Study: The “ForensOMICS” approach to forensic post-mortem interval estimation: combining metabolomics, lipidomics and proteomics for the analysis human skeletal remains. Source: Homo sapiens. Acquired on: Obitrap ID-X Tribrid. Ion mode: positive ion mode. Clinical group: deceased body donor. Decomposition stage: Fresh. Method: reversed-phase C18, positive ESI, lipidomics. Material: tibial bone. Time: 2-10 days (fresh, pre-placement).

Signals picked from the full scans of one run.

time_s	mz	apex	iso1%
230	663.480	1.3e6	-
230	1001.726	1.3e6	96
230	831.558	1.3e6	41
230	991.705	1.2e6	-
230	673.465	1.2e6	-
230	887.617	1.2e6	50
230	733.547	1.1e6	46
230	674.505	1.1e6	-
230	841.578	1.0e6	60
230	997.697	1.0e6	65
230	1017.719	1.0e6	-
230	729.491	1.0e6	-
230	752.489	1.0e6	-
230	831.596	9.9e5	-
230	1140.818	9.9e5	-
230	679.512	9.8e5	-
230	399.309	9.8e5	-
230	803.563	9.8e5	62
230	971.678	9.7e5	-
230	829.621	9.5e5	-
230	647.450	9.4e5	-
230	873.605	9.3e5	-
230	830.633	9.3e5	-
230	393.299	9.0e5	-
230	999.709	8.9e5	61
230	839.564	8.7e5	-
230	573.413	8.4e5	-
230	577.445	8.2e5	-
230	985.731	8.1e5	83
230	745.522	8.1e5	76
230	989.684	8.0e5	-
230	397.330	7.9e5	-
230	1019.734	7.9e5	-
230	691.475	7.9e5	58
230	805.578	7.9e5	-
230	965.713	7.5e5	91
230	981.699	7.5e5	61
230	847.589	7.3e5	-
230	763.532	7.1e5	-
230	973.694	6.9e5	-
230	708.965	6.9e5	-
230	864.620	6.9e5	-
230	523.397	6.9e5	-
230	686.450	6.9e5	-
230	418.346	6.8e5	-
230	983.715	6.7e5	66
230	631.493	6.7e5	-
230	787.533	6.5e5	-
230	849.606	6.5e5	66
230	668.511	6.5e5	-
230	852.618	6.4e5	-
230	551.392	2.6e6	28
230	784.593	1.1e6	49
230	998.785	1.0e6	-
230	844.598	8.9e5	-
232	546.437	7.9e5	32
232	999.789	6.8e5	-
233	700.571	7.1e5	-
234	367.337	2.5e6	31
234	423.324	7.0e5	-
234	823.657	3.5e6	63
234	684.563	3.0e6	42
234	427.283	1.7e6	-
234	812.624	1.5e6	49
234	443.335	1.4e6	-
234	642.530	1.4e6	48
234	531.387	1.3e6	26
234	401.342	1.3e6	-
234	487.361	1.3e6	-
234	794.532	1.2e6	57
234	689.521	1.1e6	-
234	455.372	1.0e6	-
234	473.346	1.0e6	-
234	575.413	9.9e5	47
234	836.625	9.6e5	64
234	433.389	9.1e5	-
234	393.211	8.9e5	-
234	808.593	7.9e5	-
234	450.416	7.4e5	-
234	517.372	7.1e5	-
234	996.769	7.1e5	61
234	649.502	6.5e5	-
234	855.637	6.5e5	-
235	840.655	2.5e6	58
235	772.548	2.0e6	61
235	405.301	2.0e6	-
235	810.608	1.9e6	55
235	782.577	6.8e5	-
235	664.515	6.4e5	-
236	656.510	3.3e6	41
236	838.639	1.6e6	72
239	450.359	3.1e6	33
239	836.087	3.1e6	-
239	673.501	2.2e6	-
239	857.599	2.2e6	52
239	843.589	2.2e6	-
239	880.114	1.7e6	54
239	992.744	1.7e6	-
239	661.465	1.6e6	56
239	1036.771	1.5e6	60
